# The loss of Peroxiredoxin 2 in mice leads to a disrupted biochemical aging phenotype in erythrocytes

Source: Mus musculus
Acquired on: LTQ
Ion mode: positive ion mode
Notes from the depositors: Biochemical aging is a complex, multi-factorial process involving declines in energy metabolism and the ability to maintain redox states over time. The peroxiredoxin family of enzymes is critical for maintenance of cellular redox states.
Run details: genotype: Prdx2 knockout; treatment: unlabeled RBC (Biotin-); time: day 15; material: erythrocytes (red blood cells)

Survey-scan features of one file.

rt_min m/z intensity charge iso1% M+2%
5.50 814.4 1.0e5 - - -
5.50 469.6 9.9e4 - - -
5.50 500.3 9.7e4 - - -
5.51 450.1 1.2e5 1 28 -
5.51 130.2 1.1e5 - - -
5.51 428.1 1.0e6 1 29 7
5.51 496.3 5.7e5 1 22 13
5.51 433.4 2.7e5 1 32 -
5.51 425.4 2.1e5 - - -
5.51 420.2 2.0e5 1 38 -
5.51 518.3 1.7e5 - - -
5.51 472.2 1.3e5 1 37 -
5.51 477.5 9.4e4 - - -
5.51 101.2 9.0e4 - - -
5.52 454.0 3.2e5 1 30 -
5.53 362.0 5.0e5 1 21 -
5.53 522.3 2.4e5 1 33 -
5.53 367.3 1.4e5 1 34 24
5.53 345.2 1.1e5 - - -
5.54 480.1 5.0e5 1 21 10
5.54 680.1 4.5e5 1 52 16
5.54 544.3 3.1e5 - - -
5.54 552.3 2.4e5 1 26 15
5.54 332.1 1.4e5 - - -
5.54 161.0 1.3e5 - - -
5.54 594.2 9.2e4 - - -
5.55 530.2 1.2e6 1 27 7
5.55 837.6 4.1e5 1 59 -
5.55 663.3 2.8e5 1 53 -
5.55 469.4 2.6e5 1 39 -
5.55 790.3 2.4e5 1 40 -
5.55 685.5 2.1e5 1 39 14
5.55 612.2 2.1e5 1 38 21
5.55 836.6 1.8e5 - - -
5.55 766.5 1.7e5 1 36 26
5.55 816.5 1.5e5 1 37 -
5.55 638.2 1.4e5 - - -
5.55 833.6 1.2e5 - - -
5.55 778.4 1.1e5 1 63 26
5.55 496.4 7.6e5 1 31 -
5.55 464.1 6.0e5 1 31 11
5.55 518.3 5.4e5 1 29 8
5.55 679.5 2.0e5 - - -
5.55 356.2 1.9e5 1 33 -
5.55 391.1 1.3e5 - - -
5.55 243.3 1.1e5 - - -
5.55 665.4 1.0e5 - - -
5.55 361.5 1.0e5 - - -
5.56 722.2 1.7e5 - - -
5.56 340.2 1.5e5 - - -
5.56 380.3 9.7e4 - - -
5.57 442.1 3.5e6 1 25 4
5.57 447.4 6.0e5 1 30 12
5.57 484.0 1.7e5 1 29 -
5.57 346.1 1.3e5 1 38 -
5.57 425.3 1.3e5 - - -
5.58 522.4 1.3e5 - - -
5.59 270.3 9.3e4 - - -
5.60 694.5 9.9e4 1 50 -
5.61 734.5 1.2e6 1 40 13
5.61 806.5 4.2e5 1 51 18
5.62 828.5 1.4e5 - - -
5.62 723.5 1.0e5 - - -
5.64 456.2 1.1e7 1 26 5
5.64 461.4 1.3e6 1 30 7
5.64 439.2 7.7e5 1 26 -
5.64 498.0 2.8e5 1 29 10
5.64 896.8 1.5e5 - - -
5.64 899.6 1.1e5 1 27 -
5.64 892.3 1.0e5 1 91 -
5.64 703.4 4.3e5 1 44 12
5.64 898.1 1.9e5 - - -
5.65 725.5 1.3e5 1 45 -
5.66 764.3 1.8e5 1 51 -
5.66 752.6 1.6e5 - - -
5.67 330.1 1.9e5 1 22 11
5.68 394.5 1.3e5 - - -
5.68 356.2 9.4e4 1 29 29
5.69 419.1 1.9e5 1 29 -
5.70 563.4 2.4e5 1 35 10
5.70 411.4 1.1e5 - - -
5.70 756.5 5.7e5 1 47 15
5.71 470.2 1.9e6 1 27 6
5.71 475.4 4.5e5 1 39 11
5.71 766.4 9.8e4 1 52 29
5.71 763.7 9.7e4 - - -
5.72 754.5 5.5e5 1 64 -
5.72 837.6 2.1e5 1 51 -
5.72 453.2 1.9e5 - - -
5.72 854.5 1.4e5 1 67 -
5.72 753.8 1.1e5 - - -
5.72 732.4 4.3e5 1 50 -
5.72 815.5 2.2e5 1 66 26
5.72 832.4 1.3e5 1 67 -
5.74 524.4 3.7e5 1 38 -
5.74 546.5 3.1e5 1 44 -
5.74 812.4 1.5e5 1 58 -
5.74 760.5 1.5e6 1 46 14
5.74 548.2 2.8e5 1 34 6
5.75 782.5 2.1e6 1 45 13
5.75 790.3 1.0e6 1 41 14
5.76 794.3 1.5e5 1 65 27
5.77 804.5 7.8e5 1 48 13
5.78 440.1 3.3e5 1 47 16
5.78 839.6 1.1e5 - - -
5.78 439.4 9.9e4 - - -
5.79 370.1 3.0e5 1 26 6
5.80 484.1 2.0e6 1 28 6
5.80 102.2 3.6e5 1 9 -
5.80 489.4 3.2e5 1 35 8
5.82 740.3 6.2e5 1 49 11
5.84 181.0 1.1e5 - - -
5.84 370.1 2.8e5 1 28 -
5.85 411.8 1.1e5 - - -
5.86 810.5 6.9e5 1 52 21
5.86 130.2 9.4e4 1 16 -
5.87 832.5 4.6e5 1 59 19
5.87 831.9 1.7e5 - - -
5.87 830.5 1.2e5 - - -
5.88 809.7 2.5e5 - - -
5.88 160.9 1.2e5 - - -
5.89 808.5 2.1e5 - - -
5.89 417.4 2.0e5 - - -
5.89 826.2 1.6e5 - - -
5.89 426.0 1.4e5 1 44 -
5.89 431.3 1.0e5 1 39 -
5.90 798.7 6.3e5 1 28 12
5.90 413.3 4.7e5 1 30 7
5.90 796.3 2.6e5 - - -
5.90 498.2 2.2e5 1 22 9
5.90 768.4 1.6e5 1 39 19
5.90 801.6 1.2e5 - - -
5.91 391.1 2.8e6 1 23 5
5.91 797.3 2.2e6 - - -
5.91 803.0 8.1e5 1 46 -
5.91 449.9 6.6e5 1 28 7
5.91 795.5 1.5e5 - - -
5.91 407.5 3.3e5 - - -
5.92 766.3 7.0e5 1 48 -
5.93 180.9 1.0e5 - - -
5.97 780.5 3.2e5 1 53 -
5.99 758.5 3.4e6 1 40 11
5.99 408.7 2.8e5 - - -
6.00 805.2 4.9e7 - - -
6.00 807.9 2.7e6 1 19 -
6.00 453.9 1.0e6 1 26 -
6.00 716.3 2.9e5 1 54 7
6.00 820.7 9.5e4 - - -
6.01 395.1 2.9e7 1 24 4
6.01 806.5 1.7e7 - - -
6.01 799.5 1.5e5 - - -
6.01 623.3 1.3e5 1 41 -
6.01 817.5 9.6e4 - - -
6.02 811.0 8.6e6 1 46 24
6.02 411.7 3.1e6 1 16 2
6.02 810.2 1.8e6 - - -
6.02 802.5 5.1e5 - - -
6.02 409.5 3.7e5 - - -
6.02 801.6 2.4e5 - - -
6.02 495.8 1.8e5 - - -
6.02 800.5 1.6e5 - - -
6.02 818.6 1.4e5 - - -
6.02 787.5 6.6e5 1 47 15
6.02 786.5 6.5e5 - - -
6.02 784.5 6.3e5 1 53 -
6.02 748.4 3.8e5 1 47 15
6.02 453.2 2.8e5 - - -
6.02 800.8 1.9e5 - - -
6.03 417.3 9.2e5 1 29 -
6.03 825.6 1.8e5 - - -
6.04 826.7 4.6e5 1 30 -
6.04 359.3 2.5e5 - - -
6.04 828.6 1.5e5 - - -
6.04 426.1 1.2e5 - - -
6.06 160.9 1.6e5 - - -
6.08 742.3 3.1e5 1 44 21
6.10 409.1 6.7e5 1 35 -
6.10 820.0 1.1e5 - - -
6.11 172.9 8.9e5 - - -
6.11 174.9 5.5e5 1 22 -
6.11 177.0 3.2e5 - - -
6.11 206.7 2.8e5 - - -
6.11 819.3 1.1e5 - - -
6.12 328.7 9.3e4 - - -
6.12 204.7 4.3e5 - - -
6.13 204.0 1.5e5 - - -
6.13 200.8 1.5e5 - - -
6.13 398.1 9.3e4 - - -
6.14 826.5 1.4e5 1 66 -
6.14 830.5 1.3e5 - - -
6.14 180.1 1.1e5 - - -
6.15 804.9 3.1e5 - - -
6.16 411.7 4.7e5 - - -
6.16 804.2 1.6e5 - - -
6.16 206.0 1.1e5 - - -
6.16 484.0 2.4e5 1 25 -
6.16 355.2 2.2e5 - - -
6.18 180.7 1.4e6 - - -
6.18 829.9 1.5e5 1 58 -
6.18 194.2 1.2e5 - - -
